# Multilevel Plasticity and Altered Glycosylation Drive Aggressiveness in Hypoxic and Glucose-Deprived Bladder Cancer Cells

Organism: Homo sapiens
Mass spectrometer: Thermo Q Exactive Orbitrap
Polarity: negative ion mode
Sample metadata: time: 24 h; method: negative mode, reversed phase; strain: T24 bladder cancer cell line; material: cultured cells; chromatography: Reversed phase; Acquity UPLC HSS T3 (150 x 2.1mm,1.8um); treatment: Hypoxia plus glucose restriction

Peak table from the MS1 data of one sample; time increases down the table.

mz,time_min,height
191.0208,11.71,7.6e4
78.9177,11.71,7.1e4
218.9862,11.71,6.7e4
201.8493,11.71,5.9e4
112.0142,11.71,4.6e4
165.9346,11.71,4.4e4
410.2384,11.73,1.6e5
792.5341,11.73,1.2e5
323.1543,11.73,9.6e4
293.1405,11.73,9.4e4
249.1536,11.73,8.3e4
202.9516,11.73,7.1e4
101.0009,11.73,6.1e4
167.0015,11.73,4.7e4
295.2650,11.76,3.3e5
386.2383,11.76,1.6e5
128.9956,11.76,7.9e4
252.0787,11.76,5.0e4
321.1733,11.76,4.7e4
220.9625,11.78,2.1e5
200.9546,11.78,1.6e5
333.2809,11.78,1.5e5
169.8770,11.78,1.3e5
134.8992,11.78,7.4e4
285.9928,11.78,7.4e4
180.8398,11.78,5.2e4
153.8679,11.78,4.5e4
82.9708,11.78,4.2e4
307.1559,11.80,3.6e5
164.9606,11.80,7.7e4
118.0108,11.80,7.3e4
337.2064,11.80,4.3e4
298.1572,11.82,1.6e5
725.5147,11.82,4.1e4
133.0513,11.84,6.8e4
555.2746,11.86,5.2e5
209.0126,11.86,3.6e5
115.0028,11.86,3.5e5
113.9254,11.86,2.1e5
354.2049,11.86,1.8e5
216.8540,11.86,7.4e4
180.9810,11.86,7.4e4
134.8992,11.86,7.0e4
481.2586,11.86,5.9e4
134.8524,11.86,5.0e4
116.9314,11.86,4.8e4
130.9435,11.86,4.4e4
117.9242,11.86,4.2e4
335.1908,11.86,4.1e4
138.8594,11.86,4.1e4
194.9967,11.89,1.8e5
223.0287,11.89,8.7e4
168.9808,11.89,7.6e4
154.9649,11.89,6.3e4
134.9358,11.89,5.0e4
337.1853,11.89,4.7e4
579.3624,11.91,3.0e5
157.9004,11.91,2.1e5
531.2746,11.91,7.2e4
366.9858,11.91,7.2e4
355.1968,11.91,5.8e4
116.9317,11.91,5.0e4
182.9965,11.91,4.6e4
239.0601,11.93,2.0e5
165.0405,11.93,1.6e5
128.9960,11.93,1.3e5
820.1899,11.93,1.0e5
185.0327,11.93,4.9e4
224.8566,11.93,4.8e4
1048.6958,11.95,3.5e5
421.2280,11.95,1.2e5
248.0157,11.95,6.6e4
163.9115,11.95,4.0e4
140.9798,11.97,2.4e5
101.9328,11.97,4.8e4
323.1908,11.97,4.2e4
118.0194,11.97,4.2e4
225.0358,12.00,2.5e5
128.9961,12.00,1.7e5
136.9960,12.00,9.6e4
141.9289,12.00,4.4e4
557.2909,12.02,1.2e5
313.0794,12.02,8.0e4
269.2132,12.02,6.9e4
116.9330,12.02,4.7e4
116.9243,12.02,4.7e4
137.0349,12.02,4.1e4
397.2277,12.04,5.1e5
459.3284,12.04,2.3e5
533.2904,12.04,8.4e4
152.9857,12.04,7.8e4
495.3051,12.04,6.4e4
131.0230,12.04,5.2e4
134.0352,12.04,3.9e4
339.3279,12.06,6.8e4
441.2541,12.11,2.4e5
653.3038,12.11,2.3e5
507.2744,12.11,9.7e4
362.2383,12.11,8.1e4
291.2009,12.11,7.7e4
182.9964,12.11,4.2e4
186.0254,12.11,4.1e4
169.8770,12.13,1.7e5
763.5723,12.13,5.7e4
525.3234,12.13,4.6e4
349.2066,12.15,1.8e5
307.1959,12.15,6.7e4
393.3752,12.15,5.1e4
132.9911,12.17,2.3e5
367.3593,12.17,1.3e5
486.2866,12.17,4.7e4
273.0211,12.19,5.4e4
285.0090,12.19,4.5e4
279.2337,12.21,4.7e4
217.0985,12.21,4.1e4
183.0307,12.21,3.8e4
529.3066,12.24,6.4e4
806.5851,12.24,5.7e4
850.5624,12.24,4.9e4
101.9823,12.24,3.8e4
158.9905,12.26,6.1e4
719.4899,12.26,5.7e4
725.5155,12.26,5.3e4
161.0211,12.26,5.3e4
157.0238,12.26,5.2e4
365.2381,12.26,4.9e4
262.0101,12.30,6.4e4
224.8571,12.30,5.8e4
116.9330,12.30,5.3e4
138.9700,12.32,1.8e5
147.9622,12.32,5.5e4
352.2692,12.35,7.0e4
146.9592,12.35,5.0e4
103.0027,12.35,4.9e4
188.0324,12.35,4.3e4
567.5378,12.37,5.6e5
379.2535,12.37,4.7e5
235.9886,12.37,3.2e5
127.9146,12.37,3.1e5
174.0363,12.37,3.0e5
459.3285,12.37,2.3e5
254.0657,12.37,2.1e5
351.2528,12.37,2.0e5
319.2419,12.37,2.0e5
467.2617,12.37,1.7e5
589.5200,12.37,1.5e5
420.3359,12.37,1.5e5
383.1909,12.37,1.2e5
495.3052,12.37,8.2e4
341.2235,12.37,7.7e4
342.0973,12.37,7.5e4
134.8897,12.37,6.9e4
138.8595,12.37,6.9e4
194.8557,12.37,6.7e4
150.0416,12.37,6.3e4
156.9908,12.37,6.1e4
161.0576,12.37,5.8e4
151.0143,12.37,5.8e4
134.8993,12.37,5.8e4
185.0326,12.37,5.7e4
112.0143,12.37,5.7e4
148.0255,12.37,5.2e4
294.9830,12.37,4.9e4
134.0352,12.37,4.9e4
723.5194,12.37,4.7e4
429.3348,12.39,1.7e5
505.3343,12.39,6.6e4
369.8790,12.39,6.3e4
196.8530,12.39,5.7e4
230.1402,12.39,5.5e4
182.9968,12.39,5.4e4
146.9713,12.39,5.3e4
200.0555,12.39,4.8e4
111.0191,12.39,4.5e4
180.8398,12.39,4.2e4
124.0337,12.39,4.0e4
144.9228,12.41,2.9e5
412.3445,12.41,2.1e5
160.9350,12.41,1.0e5
402.3157,12.41,7.8e4
186.9142,12.41,5.3e4
131.0230,12.41,4.7e4
200.0325,12.43,4.7e4
152.0347,12.43,4.6e4
619.2911,12.45,8.1e4
116.9331,12.45,7.0e4
156.9910,12.50,5.7e4
131.9896,12.50,4.9e4
273.0213,12.52,5.9e4
222.8562,12.52,5.7e4
483.2744,12.54,4.1e5
865.5056,12.54,1.0e5
143.9064,12.54,9.2e4
128.9126,12.54,7.9e4
720.4981,12.54,6.2e4
491.3430,12.54,5.7e4
246.9880,12.54,4.4e4
151.0507,12.54,3.9e4
571.4710,12.56,4.6e5
544.4520,12.56,1.1e5
127.9261,12.56,1.0e5
522.3241,12.56,9.9e4
420.2441,12.56,9.0e4
507.1997,12.56,5.7e4
217.8493,12.58,4.8e4
150.0302,12.58,4.3e4
572.4836,12.61,3.2e5
582.5123,12.61,2.3e5
278.8210,12.61,2.3e5
143.8948,12.61,1.3e5
597.3067,12.61,9.4e4
554.4806,12.61,8.1e4
172.0024,12.61,6.6e4
143.8829,12.61,6.5e4
280.8169,12.61,6.0e4
247.8827,12.61,5.6e4
836.5411,12.61,4.5e4
321.2115,12.63,5.0e5
507.7061,12.63,2.4e5
197.0042,12.63,2.0e5
446.2596,12.63,1.9e5
493.6908,12.63,1.4e5
380.6867,12.63,1.3e5
506.6981,12.63,1.2e5
738.5110,12.63,9.5e4
479.2009,12.63,8.2e4
767.5205,12.63,4.9e4
325.0899,12.63,4.8e4
222.0061,12.65,8.8e4
156.9909,12.65,7.9e4
396.6728,12.65,6.0e4
124.0337,12.65,5.9e4
142.0155,12.65,5.4e4
127.9264,12.67,9.7e4
233.8492,12.67,5.8e4
510.2934,12.69,4.1e5
470.7145,12.69,6.9e4
112.0143,12.69,6.1e4
179.8649,12.72,1.1e5
178.8769,12.72,8.6e4
84.0080,12.72,6.9e4
312.7892,12.72,6.6e4
116.0246,12.72,4.8e4
111.0191,12.72,4.5e4
171.9000,12.74,1.3e5
156.9904,12.74,6.1e4
366.9856,12.74,5.6e4
322.7792,12.74,5.4e4
258.8347,12.76,5.6e5
144.9003,12.76,5.6e5
139.9374,12.76,4.6e5
112.9541,12.76,4.5e5
114.9332,12.76,3.6e5
133.9440,12.76,3.2e5
176.8727,12.76,2.9e5
97.9115,12.76,2.6e5
146.9045,12.76,2.5e5
425.2594,12.76,2.4e5
109.9411,12.76,2.1e5
132.0308,12.76,1.6e5
347.2273,12.76,1.6e5
226.8702,12.76,1.3e5
203.8725,12.76,1.3e5
141.9370,12.76,1.2e5
460.7656,12.76,1.2e5
520.7140,12.76,1.1e5
503.7208,12.76,9.8e4
326.7672,12.76,7.6e4
473.7728,12.76,6.9e4
260.8305,12.76,6.0e4
238.8344,12.76,5.5e4
527.7201,12.76,5.1e4
208.8536,12.78,2.2e5
290.8071,12.78,1.6e5
138.9401,12.78,1.5e5
240.8259,12.78,1.2e5
137.9321,12.78,1.2e5
116.9333,12.78,8.8e4
111.9365,12.78,8.7e4
210.8493,12.78,4.5e4
167.9426,12.80,1.8e5
374.7376,12.80,1.8e5
344.7611,12.80,1.5e5
312.0976,12.80,1.1e5
390.7117,12.80,7.9e4
112.9888,12.80,4.4e4
342.7653,12.83,5.6e5
335.2967,12.83,2.5e5
310.7933,12.83,2.4e5
406.7097,12.83,1.1e5
358.7395,12.83,1.0e5
194.9058,12.83,7.9e4
224.8779,12.83,7.9e4
89.9467,12.83,7.0e4
249.8218,12.83,5.5e4
148.9059,12.85,3.1e5
257.8383,12.85,9.5e4
215.9102,12.85,8.7e4
376.7332,12.85,7.0e4
146.8962,12.85,6.4e4
901.5351,12.87,2.6e5
224.0217,12.87,1.8e5
320.7833,12.87,1.7e5
352.7556,12.87,1.0e5
143.8547,12.87,9.4e4
143.9108,12.87,8.9e4
136.9415,12.87,8.7e4
928.5540,12.87,6.6e4
459.3287,12.87,6.2e4
135.9525,12.87,6.2e4
151.9475,12.89,1.8e5
143.9212,12.89,1.7e5
207.8457,12.89,1.3e5
464.6965,12.89,6.4e4
79.9586,12.91,8.3e4
156.9912,12.91,6.8e4
222.8562,12.91,4.4e4
335.2274,12.93,1.2e5
156.0184,12.93,7.5e4
131.0230,12.93,6.4e4
79.9374,12.93,5.4e4
228.8579,12.96,1.5e5
469.2856,12.96,1.1e5
101.0010,12.96,7.9e4
127.9473,12.96,7.9e4
133.0513,12.96,6.9e4
200.9547,12.96,6.4e4
188.9354,12.96,5.3e4
144.9970,12.96,5.0e4
158.9905,12.96,4.2e4
81.9520,12.98,5.2e5
280.5976,12.98,4.8e5
111.9463,12.98,4.7e5
246.8487,12.98,4.5e5
504.7282,12.98,3.9e5
225.8658,12.98,3.6e5
490.7122,12.98,3.5e5
477.7043,12.98,3.1e5
390.2698,12.98,2.3e5
80.9641,12.98,2.0e5
463.2148,12.98,1.9e5
230.8746,12.98,1.7e5
264.6115,12.98,1.7e5
128.9313,12.98,1.2e5
248.8444,12.98,9.6e4
470.7147,12.98,9.3e4
81.9605,12.98,7.9e4
112.9265,12.98,6.5e4
227.8616,12.98,6.1e4
170.0104,12.98,5.9e4
142.0154,12.98,5.9e4
535.3061,12.98,5.8e4
208.9843,12.98,5.8e4
377.2380,12.98,5.7e4
506.7147,12.98,4.9e4
131.9897,12.98,4.2e4
137.9859,13.00,5.6e5
180.0333,13.00,4.5e5
473.2840,13.00,4.3e5
118.9260,13.00,2.7e5
94.9798,13.00,1.9e5
147.8924,13.00,1.6e5
155.0013,13.00,1.3e5
80.9556,13.00,9.5e4
502.7123,13.00,7.5e4
214.8761,13.00,6.5e4
200.0326,13.00,5.1e4
513.3116,13.00,4.9e4
188.0324,13.02,6.1e4
110.9748,13.02,5.6e4
136.8979,13.02,5.3e4
199.0137,13.04,7.5e4
294.1837,13.04,6.4e4
463.7165,13.04,6.2e4
723.5212,13.04,5.8e4
907.5390,13.04,5.7e4
626.5501,13.04,4.8e4
886.5567,13.06,4.5e5
116.9328,13.06,8.1e4
248.9684,13.06,7.7e4
165.9055,13.06,6.0e4
395.2485,13.06,5.4e4
196.8531,13.06,4.9e4
764.5259,13.09,1.4e5
95.9424,13.09,1.0e5
215.0094,13.09,4.4e4
180.0161,13.09,3.9e4
194.8898,13.11,2.6e5
475.7340,13.11,1.2e5
505.7322,13.11,7.1e4
142.0154,13.11,6.0e4
488.7420,13.11,5.5e4
89.9467,13.11,4.7e4
185.0578,13.11,4.2e4
182.9852,13.13,1.1e5
351.1856,13.13,4.7e4
325.0898,13.15,5.2e4
328.9888,13.17,4.9e5
108.0194,13.17,3.3e5
476.2358,13.17,7.0e4
